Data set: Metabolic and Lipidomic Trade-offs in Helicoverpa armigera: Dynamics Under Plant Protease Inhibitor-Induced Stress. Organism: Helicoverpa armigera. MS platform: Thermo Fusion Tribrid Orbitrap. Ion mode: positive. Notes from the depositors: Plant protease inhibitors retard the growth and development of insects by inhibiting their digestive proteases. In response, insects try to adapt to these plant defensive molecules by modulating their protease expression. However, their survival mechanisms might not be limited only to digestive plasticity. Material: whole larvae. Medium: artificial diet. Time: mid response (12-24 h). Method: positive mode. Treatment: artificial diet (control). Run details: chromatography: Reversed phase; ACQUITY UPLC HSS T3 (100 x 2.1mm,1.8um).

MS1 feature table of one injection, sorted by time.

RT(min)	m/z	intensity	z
12.92	768.630	4.9e5	1
12.92	1188.035	3.6e5	1
12.92	721.595	2.7e5	-
12.92	656.573	2.5e5	-
12.92	706.599	1.9e5	-
12.92	896.711	1.1e5	-
12.92	294.251	1.1e5	-
12.95	602.587	9.0e5	1
12.95	687.515	8.6e5	1
12.95	341.305	7.5e5	1
12.95	597.546	7.3e5	1
12.95	608.598	6.8e5	1
12.95	908.735	6.7e5	1
12.95	716.641	6.5e5	1
12.95	313.274	5.8e5	1
12.95	635.501	4.5e5	1
12.95	755.503	2.5e5	1
12.95	882.718	2.2e5	1
12.95	852.729	1.5e5	-
12.95	331.284	8.3e4	-
12.98	791.663	9.3e5	1
12.98	605.551	5.8e5	1
12.98	758.223	5.6e5	1
12.98	590.587	3.2e5	-
12.98	623.561	3.1e5	1
12.98	980.769	2.0e5	1
12.98	630.581	1.4e5	-
12.98	913.690	1.1e5	-
12.98	677.486	1.0e5	-
12.98	608.561	7.9e4	-
13.01	642.568	3.1e5	1
13.01	508.545	2.8e5	-
13.01	713.531	2.5e5	1
13.01	838.620	2.4e5	-
13.01	997.795	2.3e5	1
13.01	814.587	2.2e5	-
13.01	954.752	1.6e5	1
13.01	699.256	1.1e5	-
13.01	662.521	1.1e5	-
13.01	871.723	9.8e4	-
13.01	956.792	8.8e4	-
13.04	784.683	7.5e5	1
13.04	877.728	4.3e5	-
13.04	668.583	2.4e5	1
13.04	297.279	1.3e5	-
13.04	724.646	1.1e5	-
13.08	596.562	6.6e5	1
13.08	832.703	6.0e5	1
13.08	692.619	3.8e5	1
13.08	1023.811	3.2e5	1
13.08	553.520	2.4e5	-
13.08	904.602	2.3e5	-
13.08	894.777	1.9e5	-
13.08	782.603	1.8e5	1
13.08	692.655	1.6e5	-
13.08	1030.657	1.6e5	-
13.08	570.546	1.5e5	-
13.08	698.255	1.5e5	-
13.08	726.641	1.4e5	-
13.08	631.566	1.3e5	-
13.08	687.533	1.2e5	-
13.08	599.380	8.6e4	-
13.08	780.673	7.6e4	-
13.11	859.722	8.1e5	-
13.11	610.614	6.2e5	1
13.11	628.375	4.4e5	-
13.11	783.637	3.8e5	-
13.11	892.760	3.0e5	-
13.11	957.788	2.9e5	-
13.11	582.546	2.9e5	-
13.11	960.804	2.4e5	-
13.11	684.651	2.2e5	-
13.11	954.725	2.1e5	-
13.11	1006.784	2.1e5	-
13.11	918.777	1.9e5	-
13.11	406.329	1.6e5	-
13.11	652.624	1.4e5	-
13.11	900.733	1.2e5	-
13.11	694.599	9.6e4	-
13.14	825.646	2.9e5	1
13.14	662.606	2.5e5	1
13.14	925.747	1.8e5	-
13.14	1056.673	1.7e5	1
13.14	924.734	1.2e5	-
13.14	837.658	1.0e5	-
13.17	863.674	3.4e5	1
13.20	644.596	2.9e5	-
13.20	604.603	2.0e5	-
13.20	465.143	8.4e4	-
13.23	661.538	8.6e5	1
13.23	887.731	7.5e5	1
13.23	744.593	6.0e5	1
13.23	824.615	4.2e5	1
13.23	953.721	3.7e5	-
13.23	796.639	3.1e5	-
13.23	696.650	2.9e5	-
13.23	629.378	2.4e5	-
13.23	447.117	2.3e5	-
13.23	707.492	2.2e5	-
13.23	467.301	2.2e5	-
